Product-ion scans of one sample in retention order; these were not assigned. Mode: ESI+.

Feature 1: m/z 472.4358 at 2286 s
• 57.015  104
• 73.948  115
• 84.956  103
• 88.048  274
• 102.136  722
• 123.003  107
• 133.093  107
• 153.040  179
• 167.164  285
• 193.118  140
• 231.025  999
• 234.257  118
• 300.927  142
• 356.793  707
• 367.749  99
• 373.011  120
• 373.680  94
• 377.382  112
• 384.712  253
• 402.485  156
• 403.042  93
• 454.327  110

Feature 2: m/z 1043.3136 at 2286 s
• 354.918  69
• 355.715  85
• 356.821  217
• 384.768  328
• 399.996  91
• 426.652  467
• 441.877  123
• 468.007  120
• 468.684  225
• 469.003  349
• 483.809  186
• 485.108  105
• 510.968  108
• 511.587  74
• 523.069  74
• 525.878  318
• 552.948  999
• 553.420  98
• 584.967  136
• 603.109  93
• 604.930  81
• 698.977  126

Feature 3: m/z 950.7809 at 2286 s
• 100.042  549
• 255.275  651
• 292.052  767
• 305.849  393
• 330.043  515
• 363.268  484
• 380.280  386
• 385.166  490
• 434.129  601
• 451.413  575
• 543.834  415
• 552.847  579
• 554.769  467
• 597.643  812
• 599.524  999
• 679.605  650
• 709.564  402
• 721.472  852
• 721.937  367
• 780.686  448
• 795.218  404
• 890.729  411

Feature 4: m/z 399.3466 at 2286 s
• 56.929  657
• 71.007  478
• 83.038  241
• 85.050  284
• 88.125  582
• 102.088  169
• 111.090  163
• 149.109  167
• 165.108  203
• 193.092  150
• 199.059  412
• 200.062  175
• 221.057  377
• 239.033  346
• 249.197  724
• 267.172  999
• 277.214  654
• 295.098  555
• 356.789  825
• 358.383  264
• 358.844  480
• 372.944  228

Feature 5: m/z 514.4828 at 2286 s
• 56.999  50
• 88.056  999
• 100.078  192
• 285.024  54
• 355.848  109
• 356.724  473
• 357.327  86
• 371.259  71
• 373.418  64
• 382.770  91
• 384.958  328
• 398.456  86
• 398.841  159
• 399.203  44
• 400.685  56
• 426.480  101
• 426.830  44
• 430.350  47
• 442.434  55
• 443.325  53
• 458.233  88
• 465.928  103

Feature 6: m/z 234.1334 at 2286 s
• 44.948  269
• 54.930  142
• 56.991  109
• 70.945  90
• 83.083  199
• 89.029  117
• 95.041  65
• 99.116  44
• 100.931  113
• 111.021  686
• 114.121  51
• 116.947  40
• 129.130  74
• 147.013  171
• 154.935  706
• 173.044  999
• 177.906  66
• 192.136  46
• 199.007  128
• 206.149  98
• 216.147  81
• 217.101  969

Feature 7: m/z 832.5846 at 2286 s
• 86.068  176
• 91.003  31
• 146.903  214
• 183.973  999
• 239.119  33
• 299.074  106
• 299.990  80
• 301.192  94
• 341.202  70
• 355.079  148
• 415.117  33
• 489.166  33
• 565.397  33
• 566.471  50
• 627.619  79
• 649.525  965
• 650.185  43
• 773.547  348

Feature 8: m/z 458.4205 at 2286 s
• 56.950  63
• 71.084  95
• 74.045  91
• 88.106  135
• 109.019  130
• 111.101  79
• 127.144  999
• 139.159  94
• 156.972  65
• 167.062  71
• 181.046  365
• 185.121  98
• 199.105  170
• 203.075  351
• 208.983  69
• 308.196  539
• 315.305  75
• 356.744  60
• 357.346  63
• 358.974  140
• 370.227  77
• 440.350  74

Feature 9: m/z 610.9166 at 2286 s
• 73.032  150
• 221.088  238
• 222.195  116
• 239.053  135
• 285.152  205
• 299.107  234
• 300.205  273
• 355.047  772
• 355.369  92
• 356.108  999
• 356.856  155
• 374.136  99
• 384.447  85
• 415.962  88
• 426.744  301
• 467.890  82
• 468.744  203
• 510.850  154
• 511.234  117
• 515.066  123
• 515.864  86
• 542.961  102

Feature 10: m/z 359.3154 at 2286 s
• 57.048  82
• 71.082  67
• 73.004  32
• 81.027  91
• 82.978  55
• 91.098  31
• 95.095  57
• 97.115  36
• 99.031  999
• 100.002  498
• 123.113  39
• 177.066  62
• 225.063  39
• 226.154  32
• 269.772  33
• 270.160  115
• 341.393  99

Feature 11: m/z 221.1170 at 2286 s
• 56.968  128
• 60.969  42
• 61.934  36
• 73.036  999
• 74.012  519
• 74.958  52
• 87.122  94
• 88.061  76
• 91.037  985
• 92.032  446
• 94.045  36
• 95.081  78
• 96.063  78
• 138.088  67
• 148.145  43
• 161.996  145
• 164.850  62
• 165.982  87
• 176.030  103
• 180.040  172
• 194.100  112
• 203.905  74

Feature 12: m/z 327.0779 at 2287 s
• 56.983  120
• 62.031  39
• 71.094  43
• 72.965  72
• 81.084  70
• 91.032  109
• 95.054  41
• 98.983  404
• 102.123  48
• 123.056  70
• 153.012  140
• 154.031  109
• 221.074  999
• 225.001  389
• 226.989  48
• 229.122  53
• 230.043  65
• 234.041  61
• 239.091  900
• 243.985  95
• 251.045  60
• 310.365  59

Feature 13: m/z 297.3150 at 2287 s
• 54.903  698
• 69.050  322
• 71.017  278
• 72.935  310
• 80.967  346
• 83.010  151
• 91.041  273
• 94.999  138
• 97.077  193
• 109.062  104
• 121.101  183
• 133.001  155
• 138.971  102
• 224.814  148
• 225.158  282
• 226.022  236
• 226.996  999
• 229.039  143
• 236.995  92
• 241.240  106
• 279.207  115
• 283.009  259

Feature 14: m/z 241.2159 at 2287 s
• 54.899  766
• 56.995  999
• 68.985  644
• 73.040  321
• 81.028  305
• 83.029  536
• 97.119  362
• 100.140  327
• 105.116  440
• 109.006  515
• 111.082  475
• 121.040  349
• 137.060  269
• 139.013  248
• 153.028  297
• 157.148  440
• 181.143  245
• 184.006  221
• 184.999  307
• 199.145  326
• 212.967  260
• 223.190  490

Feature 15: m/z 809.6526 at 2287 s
• 86.123  89
• 146.879  62
• 184.062  999
• 184.975  143
• 604.559  51
• 626.554  215
• 750.619  150

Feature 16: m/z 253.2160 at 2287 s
• 54.904  133
• 57.019  522
• 58.972  116
• 68.996  190
• 71.066  162
• 81.091  282
• 84.966  222
• 95.031  340
• 98.964  827
• 107.051  209
• 109.019  269
• 123.164  256
• 133.141  130
• 141.048  505
• 147.160  157
• 151.077  204
• 169.061  138
• 179.103  220
• 197.162  999
• 211.123  140
• 228.922  462
• 235.174  215

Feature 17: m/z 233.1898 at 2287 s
• 56.973  999
• 59.008  309
• 68.965  220
• 80.941  202
• 83.006  156
• 95.071  229
• 105.088  345
• 106.931  253
• 109.084  150
• 121.043  232
• 131.097  221
• 133.118  228
• 135.001  175
• 149.086  151
• 159.036  339
• 175.201  133
• 177.103  307
• 177.980  166
• 187.032  202
• 191.063  369
• 205.049  192
• 215.075  381

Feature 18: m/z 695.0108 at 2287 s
• 149.039  368
• 166.993  357
• 221.116  635
• 222.961  92
• 225.055  944
• 226.878  92
• 239.053  999
• 280.916  133
• 295.118  782
• 299.129  714
• 313.044  138
• 354.961  99
• 368.792  103
• 369.101  605
• 429.795  88
• 470.799  92
• 471.766  127
• 513.684  180
• 514.021  125
• 528.901  97
• 555.902  291
• 587.954  115

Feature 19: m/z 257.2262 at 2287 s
• 54.978  251
• 57.000  999
• 68.998  294
• 83.119  334
• 85.017  237
• 88.993  226
• 94.955  549
• 97.097  242
• 107.026  172
• 108.034  495
• 108.942  348
• 121.120  220
• 123.134  238
• 135.079  195
• 135.939  242
• 142.061  231
• 172.981  218
• 183.143  467
• 201.084  316
• 210.937  181
• 215.162  235
• 228.987  168

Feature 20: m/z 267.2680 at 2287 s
• 54.892  147
• 57.046  999
• 69.016  238
• 70.969  128
• 81.037  131
• 83.007  161
• 84.955  128
• 95.092  221
• 98.947  176
• 100.895  133
• 119.051  140
• 121.077  158
• 123.075  213
• 133.157  167
• 135.077  126
• 147.112  187
• 149.093  259
• 151.108  115
• 165.059  155
• 169.015  138
• 225.150  153
• 249.197  175

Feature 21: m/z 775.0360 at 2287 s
• 184.074  174
• 314.351  499
• 315.377  999
• 355.680  42
• 398.750  66
• 425.880  167
• 439.689  63
• 440.663  118
• 467.837  126
• 482.968  75
• 509.851  322
• 513.733  123
• 514.156  42
• 524.926  72
• 525.793  69
• 540.809  57
• 541.859  222
• 563.596  47
• 577.990  168
• 590.937  106
• 604.943  137
• 714.987  174

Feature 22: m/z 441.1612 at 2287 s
• 69.009  36
• 95.102  39
• 99.056  999
• 109.039  41
• 111.092  37
• 123.090  50
• 159.052  107
• 265.223  30
• 352.091  376
• 356.931  117
• 370.911  65
• 381.369  185
• 385.069  60
• 398.781  55

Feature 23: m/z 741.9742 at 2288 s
• 110.997  98
• 184.045  174
• 185.051  76
• 354.387  102
• 424.894  88
• 425.771  192
• 439.937  107
• 452.715  258
• 453.211  131
• 467.035  78
• 467.666  351
• 481.869  227
• 494.807  362
• 495.264  147
• 508.747  102
• 509.949  947
• 523.898  303
• 536.895  999
• 541.943  79
• 576.765  179
• 618.827  670
• 699.847  79

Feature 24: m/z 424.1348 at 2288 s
• 68.946  37
• 80.927  46
• 89.075  100
• 99.006  999
• 102.131  79
• 132.079  36
• 132.974  63
• 202.097  33
• 339.134  51
• 351.929  57
• 354.058  210
• 355.202  48
• 355.668  41
• 356.986  33
• 364.289  72
• 381.667  67
• 382.099  83

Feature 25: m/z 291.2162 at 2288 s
• 56.984  527
• 58.978  175
• 69.009  106
• 70.977  122
• 80.964  175
• 83.029  134
• 85.114  237
• 94.974  90
• 96.992  124
• 105.055  464
• 109.028  193
• 119.051  119
• 121.060  999
• 123.050  324
• 151.095  203
• 161.007  136
• 179.107  209
• 197.111  429
• 213.094  210
• 221.084  96
• 235.118  114
• 273.188  350

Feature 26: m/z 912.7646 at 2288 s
• 80.997  70
• 83.052  67
• 97.133  86
• 109.045  38
• 120.864  49
• 154.913  34
• 191.210  43
• 255.073  45
• 265.100  63
• 337.287  66
• 379.267  41
• 453.714  39
• 569.712  44
• 575.693  44
• 589.822  55
• 591.374  32
• 601.077  33
• 601.539  999
• 601.948  116
• 603.583  63
• 627.668  39
• 807.465  34

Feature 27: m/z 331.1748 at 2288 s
• 54.911  61
• 56.991  173
• 68.999  53
• 71.023  77
• 72.967  42
• 81.108  79
• 83.096  80
• 84.988  92
• 90.987  122
• 95.047  94
• 98.967  999
• 107.999  126
• 109.109  72
• 148.931  92
• 163.161  58
• 177.001  59
• 228.817  55
• 229.230  39
• 270.937  112
• 271.332  39
• 275.238  37
• 313.153  123

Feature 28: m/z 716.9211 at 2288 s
• 356.690  178
• 357.765  329
• 384.653  319
• 385.742  429
• 399.791  256
• 400.895  335
• 426.755  275
• 427.088  183
• 427.832  697
• 441.814  320
• 442.782  278
• 469.791  714
• 485.004  176
• 510.710  194
• 511.133  173
• 511.871  999
• 515.738  322
• 543.849  243
• 565.892  207
• 579.873  471
• 592.917  217
• 607.118  543

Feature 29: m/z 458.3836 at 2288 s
• 71.028  92
• 73.989  99
• 82.986  81
• 85.102  118
• 88.080  218
• 102.107  132
• 109.095  233
• 121.032  92
• 127.070  999
• 139.175  121
• 149.036  87
• 153.063  84
• 181.015  658
• 185.054  225
• 198.904  211
• 202.833  148
• 203.150  348
• 240.095  104
• 273.090  90
• 308.330  819
• 335.124  90
• 402.230  93

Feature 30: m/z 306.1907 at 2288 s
• 57.052  56
• 70.908  41
• 73.068  136
• 73.980  43
• 80.927  42
• 84.967  64
• 88.117  235
• 99.085  999
• 107.121  41
• 110.929  60
• 113.075  81
• 122.148  40
• 123.119  43
• 135.960  46
• 144.857  36
• 153.175  57
• 200.930  41
• 220.252  42
• 246.059  66
• 260.101  60
• 264.107  104
• 288.067  120

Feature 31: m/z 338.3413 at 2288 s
• 57.074  999
• 69.080  418
• 71.098  261
• 83.069  340
• 84.083  252
• 88.009  304
• 95.058  253
• 97.016  354
• 100.039  631
• 111.040  234
• 165.035  321
• 192.984  295
• 209.140  441
• 210.142  349
• 213.216  488
• 221.121  321
• 227.258  801
• 249.108  312
• 267.237  392
• 305.300  305
• 322.174  250
• 323.217  226

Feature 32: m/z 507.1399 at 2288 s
• 94.955  84
• 104.046  163
• 111.107  86
• 123.020  999
• 124.105  326
• 139.105  78
• 184.070  178
• 224.914  95
• 265.161  165
• 267.279  56
• 353.828  281
• 380.961  67
• 381.973  533
• 385.361  82
• 396.026  138
• 412.117  126
• 424.122  61
• 430.672  48
• 465.768  202
• 472.251  139
• 479.953  63
• 490.360  87

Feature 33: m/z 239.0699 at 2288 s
• 57.029  290
• 58.966  114
• 68.969  183
• 71.084  121
• 72.981  204
• 81.002  145
• 83.110  226
• 89.027  405
• 91.074  830
• 95.027  262
• 97.031  121
• 105.074  430
• 119.110  116
• 122.971  216
• 137.078  147
• 160.943  128
• 163.065  194
• 165.045  167
• 179.043  161
• 183.038  118
• 197.121  128
• 221.049  999

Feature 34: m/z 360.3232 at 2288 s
• 56.945  270
• 71.014  275
• 85.036  243
• 97.046  223
• 99.047  197
• 105.118  157
• 109.114  302
• 121.152  169
• 123.059  276
• 129.032  999
• 133.127  157
• 135.056  175
• 142.001  197
• 150.978  221
• 163.056  386
• 185.064  721
• 199.015  190
• 226.878  195
• 285.049  343
• 305.102  227
• 332.879  193
• 343.159  298

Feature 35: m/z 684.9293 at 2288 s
• 73.107  245
• 148.926  101
• 224.953  213
• 226.132  206
• 239.040  387
• 269.104  121
• 299.058  155
• 342.138  109
• 354.973  388
• 356.064  688
• 359.025  999
• 359.947  884
• 411.421  211
• 429.038  562
• 429.979  693
• 439.328  152
• 476.917  101
• 518.822  128
• 532.813  119
• 550.806  121
• 552.770  230
• 620.921  145

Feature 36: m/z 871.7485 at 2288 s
• 81.084  78
• 85.070  41
• 93.101  45
• 124.094  51
• 161.152  50
• 184.125  254
• 209.064  52
• 312.192  75
• 338.915  59
• 427.209  62
• 446.231  77
• 451.426  61
• 495.944  61
• 571.645  41
• 573.274  68
• 574.444  173
• 576.524  129
• 577.513  124
• 597.478  46
• 600.523  126
• 786.533  95
• 871.754  999

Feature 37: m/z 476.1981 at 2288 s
• 87.998  209
• 102.107  145
• 142.095  999
• 148.983  222
• 151.061  158
• 221.034  177
• 224.025  146
• 225.084  168
• 225.999  240
• 227.016  314
• 228.090  147
• 238.886  167
• 241.141  152
• 241.874  165
• 242.233  139
• 297.095  132
• 298.198  259
• 299.135  178
• 300.050  244
• 300.936  222
• 316.007  218
• 372.158  386

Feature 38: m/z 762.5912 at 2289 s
• 86.075  44
• 184.144  999
• 185.042  263
• 186.073  132

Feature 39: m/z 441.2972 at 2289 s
• 95.090  48
• 98.989  999
• 109.070  53
• 111.087  32
• 121.038  33
• 123.034  36
• 127.005  38
• 153.007  53
• 159.054  76
• 181.053  59
• 265.280  42
• 315.132  66
• 341.329  43
• 352.145  480
• 381.403  138
• 385.133  39

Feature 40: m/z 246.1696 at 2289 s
• 54.963  65
• 69.065  417
• 80.895  78
• 83.031  164
• 86.957  57
• 97.131  98
• 100.961  111
• 109.980  46
• 111.125  102
• 113.999  46
• 115.082  999
• 122.003  57
• 134.853  49
• 159.917  57
• 161.054  53
• 161.929  238
• 185.954  55
• 211.185  54
• 217.903  108
• 218.225  64
• 228.255  56
• 235.975  45

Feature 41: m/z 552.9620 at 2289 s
• 221.101  35
• 223.084  40
• 225.018  43
• 239.089  59
• 240.008  34
• 241.224  35
• 356.036  37
• 356.675  390
• 384.961  688
• 426.840  999
• 468.859  597
• 510.889  293

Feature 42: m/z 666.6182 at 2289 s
• 109.081  193
• 135.017  155
• 146.997  206
• 149.197  220
• 265.837  134
• 416.832  285
• 458.897  183
• 473.920  300
• 476.520  172
• 497.304  408
• 498.322  272
• 498.700  266
• 500.661  159
• 515.576  133
• 515.991  221
• 541.858  175
• 542.691  999
• 553.154  334
• 554.333  309
• 610.287  272
• 631.513  143
• 649.603  164

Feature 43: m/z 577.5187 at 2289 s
• 66.998  285
• 71.073  256
• 79.008  167
• 80.955  559
• 83.039  462
• 85.029  241
• 95.039  999
• 109.092  711
• 111.079  365
• 121.062  263
• 123.072  245
• 135.162  436
• 239.142  343
• 247.196  216
• 264.141  225
• 265.217  364
• 327.151  193
• 376.138  165
• 502.141  208
• 535.906  197
• 559.250  142
• 559.555  216

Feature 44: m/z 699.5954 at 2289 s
• 85.028  286
• 104.907  734
• 149.056  229
• 166.993  264
• 216.043  152
• 221.009  274
• 225.003  505
• 225.980  258
• 227.018  200
• 239.034  999
• 239.966  365
• 281.038  126
• 295.228  280
• 296.066  155
• 299.020  686
• 300.038  508
• 331.279  125
• 368.879  144
• 369.221  254
• 370.105  215
• 429.320  317
• 699.604  687

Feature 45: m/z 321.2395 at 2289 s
• 54.981  316
• 56.988  420
• 67.007  254
• 69.021  852
• 70.966  255
• 80.964  407
• 83.032  521
• 95.095  774
• 97.029  597
• 98.924  999
• 107.060  365
• 109.104  646
• 121.003  610
• 123.093  450
• 127.167  136
• 133.055  131
• 135.131  429
• 149.041  323
• 151.118  153
• 209.158  237
• 239.269  127
• 303.289  614

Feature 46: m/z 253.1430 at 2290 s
• 54.939  182
• 57.029  829
• 66.998  179
• 68.965  324
• 80.989  463
• 83.106  248
• 85.043  176
• 95.018  520
• 97.112  281
• 98.965  778
• 109.085  366
• 123.100  451
• 135.168  179
• 137.057  157
• 141.059  746
• 151.079  168
• 155.019  183
• 179.036  263
• 197.113  999
• 225.087  298
• 228.808  213
• 229.212  182

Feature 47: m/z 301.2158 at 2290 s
• 57.046  353
• 69.051  326
• 70.997  330
• 83.024  323
• 85.088  404
• 98.901  409
• 109.069  403
• 113.043  492
• 118.961  304
• 133.114  608
• 147.140  289
• 159.005  434
• 161.018  275
• 173.208  517
• 187.123  337
• 211.195  305
• 241.191  384
• 255.159  999
• 273.055  278
• 282.814  288
• 283.228  665
• 285.160  278

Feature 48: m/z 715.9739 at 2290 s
• 356.789  314
• 371.714  146
• 384.764  816
• 398.822  99
• 399.747  366
• 400.996  94
• 425.916  105
• 426.834  982
• 441.819  404
• 468.865  646
• 483.781  396
• 509.841  95
• 510.912  999
• 514.855  546
• 521.832  106
• 542.696  127
• 543.035  254
• 563.985  125
• 564.915  261
• 578.972  485
• 592.018  246
• 606.053  376

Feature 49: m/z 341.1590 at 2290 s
• 54.918  145
• 57.045  159
• 66.982  43
• 68.985  53
• 71.086  88
• 73.034  880
• 81.051  71
• 85.087  89
• 91.072  807
• 95.093  75
• 97.097  56
• 99.104  999
• 123.132  33
• 323.201  36
• 325.074  318

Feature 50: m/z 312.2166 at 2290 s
• 56.940  988
• 72.961  130
• 91.100  122
• 109.019  118
• 119.042  115
• 121.072  154
• 123.060  169
• 136.926  104
• 149.121  225
• 151.057  123
• 165.075  214
• 193.073  110
• 221.217  402
• 222.082  525
• 225.043  215
• 225.903  326
• 238.959  366
• 239.982  999
• 249.251  581
• 267.101  488
• 277.181  143
• 295.245  108

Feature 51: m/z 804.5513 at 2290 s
• 86.061  126
• 146.974  240
• 184.000  167
• 313.333  49
• 495.244  73
• 507.570  67
• 551.294  86
• 599.692  94
• 607.305  41
• 607.677  46
• 621.580  999
• 622.432  32
• 745.124  31
• 745.548  295

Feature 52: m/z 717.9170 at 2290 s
• 184.169  482
• 358.801  238
• 384.811  188
• 385.878  186
• 386.754  619
• 401.797  287
• 402.815  278
• 427.757  237
• 428.784  836
• 443.885  340
• 470.846  874
• 484.886  200
• 485.873  502
• 512.893  999
• 516.888  350
• 523.831  328
• 544.819  511
• 566.019  254
• 566.867  154
• 580.928  686
• 594.079  182
• 608.022  487

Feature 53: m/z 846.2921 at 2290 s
• 72.886  123
• 104.133  140
• 147.020  101
• 149.037  350
• 167.119  211
• 184.013  286
• 221.064  847
• 223.030  120
• 224.986  851
• 226.986  104
• 239.067  999
• 286.320  686
• 295.025  481
• 298.062  141
• 298.981  352
• 313.051  104
• 355.190  175
• 368.738  137
• 369.209  219
• 663.384  141
• 786.541  92
• 787.729  134

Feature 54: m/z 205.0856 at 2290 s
• 54.906  301
• 57.024  324
• 96.941  226
• 106.014  235
• 107.101  215
• 114.909  393
• 118.021  231
• 120.145  429
• 120.995  345
• 122.058  779
• 125.081  224
• 132.962  301
• 135.895  300
• 145.997  315
• 148.919  512
• 149.993  999
• 165.004  409
• 173.948  272
• 177.809  839
• 178.163  526
• 187.903  230
• 191.011  295

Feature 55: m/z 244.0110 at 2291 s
• 54.971  130
• 56.903  77
• 68.950  619
• 73.086  115
• 83.049  91
• 84.054  63
• 97.054  172
• 109.132  95
• 110.932  86
• 112.025  81
• 115.128  999
• 119.008  114
• 123.130  91
• 133.932  58
• 141.143  109
• 142.036  77
• 143.969  61
• 162.080  97
• 168.991  91
• 186.171  70
• 217.981  72
• 228.087  59

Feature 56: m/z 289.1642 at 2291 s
• 56.968  58
• 71.076  64
• 80.979  70
• 85.016  65
• 95.071  64
• 99.099  999
• 104.995  57
• 121.032  136
• 123.119  45
• 124.906  72
• 137.066  45
• 150.954  40
• 160.941  51
• 166.024  42
• 191.038  36
• 201.231  75
• 215.182  50
• 228.229  51
• 229.055  78
• 243.074  62
• 270.917  50
• 271.219  101

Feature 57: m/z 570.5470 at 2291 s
• 66.991  320
• 68.886  192
• 70.973  343
• 81.076  999
• 83.072  237
• 85.115  405
• 89.009  278
• 95.018  608
• 97.074  367
• 106.935  179
• 109.105  276
• 110.895  180
• 121.045  452
• 123.136  174
• 133.066  209
• 135.133  451
• 145.017  171
• 149.019  227
• 225.285  217
• 226.194  184
• 273.318  210
• 553.367  223

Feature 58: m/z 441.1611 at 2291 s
• 58.992  83
• 87.985  44
• 99.023  999
• 99.951  422
• 109.109  36
• 122.961  43
• 159.044  32
• 181.036  31
• 216.127  45
• 285.062  46
• 335.239  33
• 351.976  39
• 352.318  57
• 353.132  290
• 357.792  86
• 371.703  211
• 372.180  69
• 399.783  125

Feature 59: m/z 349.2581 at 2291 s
• 57.007  464
• 58.945  113
• 68.970  52
• 72.990  50
• 89.039  68
• 95.020  132
• 97.026  59
• 98.985  220
• 115.037  51
• 117.044  47
• 123.018  61
• 137.088  50
• 147.050  999
• 149.055  165
• 157.045  140
• 175.040  53
• 229.132  197
• 260.005  49
• 270.967  51
• 289.203  67
• 313.018  58
• 331.151  55

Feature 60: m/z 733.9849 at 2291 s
• 184.046  999
• 356.881  323
• 384.756  206
• 426.828  391
• 440.947  172
• 441.790  213
• 464.321  167
• 467.687  124
• 468.454  133
• 468.818  362
• 510.904  879
• 514.840  509
• 542.522  162
• 542.833  401
• 543.155  187
• 552.639  126
• 578.794  195
• 579.124  190
• 605.778  155
• 610.225  122
• 690.283  124
• 716.022  145

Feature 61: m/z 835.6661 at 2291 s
• 86.088  115
• 146.907  75
• 184.096  999
• 185.044  175
• 630.606  32
• 652.623  687
• 776.605  500
• 777.417  49

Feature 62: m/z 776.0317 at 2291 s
• 356.769  215
• 384.768  467
• 399.756  133
• 400.767  156
• 426.810  564
• 441.841  285
• 442.803  110
• 468.946  543
• 483.924  362
• 484.946  132
• 495.793  102
• 510.971  999
• 514.791  500
• 515.887  121
• 526.987  177
• 542.940  604
• 552.951  199
• 564.886  172
• 578.938  469
• 591.922  247
• 606.036  481
• 715.994  580

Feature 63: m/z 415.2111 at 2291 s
• 73.025  38
• 74.028  43
• 90.979  96
• 100.967  31
• 119.021  999
• 120.067  686
• 128.908  35
• 135.064  33
• 202.129  41
• 215.971  41
• 345.979  97

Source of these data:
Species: Homo sapiens
Instrument: Orbitrap Eclipse
Method: MS/MS in quadrupole linear ion trap
Material: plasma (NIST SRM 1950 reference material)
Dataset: Maximizing MS/MS Acquisition for Lipidomics Using Capillary Separation and Orbitrap Tribrid Mass Spectrometer
